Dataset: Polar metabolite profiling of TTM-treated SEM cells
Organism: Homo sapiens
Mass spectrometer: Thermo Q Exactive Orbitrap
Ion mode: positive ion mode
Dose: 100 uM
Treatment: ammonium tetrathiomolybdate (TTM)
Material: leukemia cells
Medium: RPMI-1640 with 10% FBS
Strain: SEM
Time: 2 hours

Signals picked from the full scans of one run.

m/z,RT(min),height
237.197,1.14,3.2e6
790.562,1.36,3.7e6
904.593,1.36,2.6e6
906.607,1.36,2.1e6
836.546,1.36,2.1e6
838.561,1.36,1.6e6
627.536,1.36,1.3e6
788.544,1.36,1.3e6
880.591,1.36,1.2e6
902.396,1.36,1.2e6
776.556,1.36,1.2e6
629.551,1.36,1.1e6
700.573,1.38,2.1e6
538.521,1.38,1.4e6
84.508,1.40,2.7e6
87.399,1.40,2.5e6
84.507,1.40,1.8e6
854.570,1.42,2.1e6
748.526,1.42,1.1e6
808.586,1.44,1.8e7
810.601,1.44,1.7e7
784.586,1.44,1.6e7
832.587,1.44,9.9e6
782.570,1.44,9.9e6
834.602,1.44,9.3e6
806.571,1.44,8.7e6
746.607,1.44,8.1e6
730.540,1.44,7.0e6
814.633,1.44,6.3e6
706.539,1.44,5.6e6
744.555,1.44,5.2e6
772.586,1.44,4.4e6
752.559,1.44,4.4e6
836.615,1.44,4.1e6
780.555,1.44,3.5e6
766.538,1.44,3.1e6
794.606,1.44,2.9e6
724.529,1.44,2.8e6
796.622,1.44,2.6e6
768.591,1.44,2.4e6
716.560,1.44,2.2e6
856.585,1.44,2.2e6
718.539,1.44,2.1e6
81.394,1.44,1.8e6
813.684,1.44,1.7e6
818.639,1.44,1.7e6
800.617,1.44,1.5e6
722.511,1.44,1.5e6
84.621,1.44,1.4e6
87.511,1.44,1.3e6
84.285,1.44,1.3e6
184.074,1.44,1.3e6
87.624,1.44,1.2e6
771.573,1.44,1.0e6
760.585,1.46,8.5e7
786.602,1.46,7.7e7
732.555,1.46,4.8e7
788.616,1.46,4.1e7
758.570,1.46,3.6e7
457.305,1.46,2.2e7
812.617,1.46,9.9e6
746.571,1.46,7.5e6
718.576,1.46,7.2e6
768.554,1.46,4.0e6
744.592,1.46,4.0e6
756.554,1.46,3.7e6
704.526,1.46,3.3e6
750.543,1.46,2.7e6
391.285,1.46,2.2e6
770.606,1.46,2.1e6
792.555,1.46,1.9e6
838.632,1.46,1.8e6
844.653,1.46,1.7e6
862.628,1.46,1.7e6
754.574,1.46,1.7e6
766.574,1.46,1.6e6
830.571,1.46,1.6e6
792.591,1.46,1.5e6
798.637,1.46,1.3e6
798.601,1.46,1.2e6
81.393,1.46,1.1e6
399.251,1.48,2.8e7
774.638,1.48,3.3e6
87.398,1.48,1.7e6
804.553,1.48,1.6e6
794.569,1.48,1.2e6
778.575,1.48,1.2e6
720.553,1.48,1.0e6
444.309,1.50,2.9e6
796.585,1.50,1.2e6
703.576,1.52,2.4e7
393.287,1.52,1.5e7
434.313,1.52,9.4e6
376.260,1.52,7.1e6
421.318,1.52,3.9e6
747.611,1.52,3.7e6
774.601,1.52,3.6e6
772.622,1.52,3.4e6
701.557,1.52,2.2e6
770.569,1.52,2.2e6
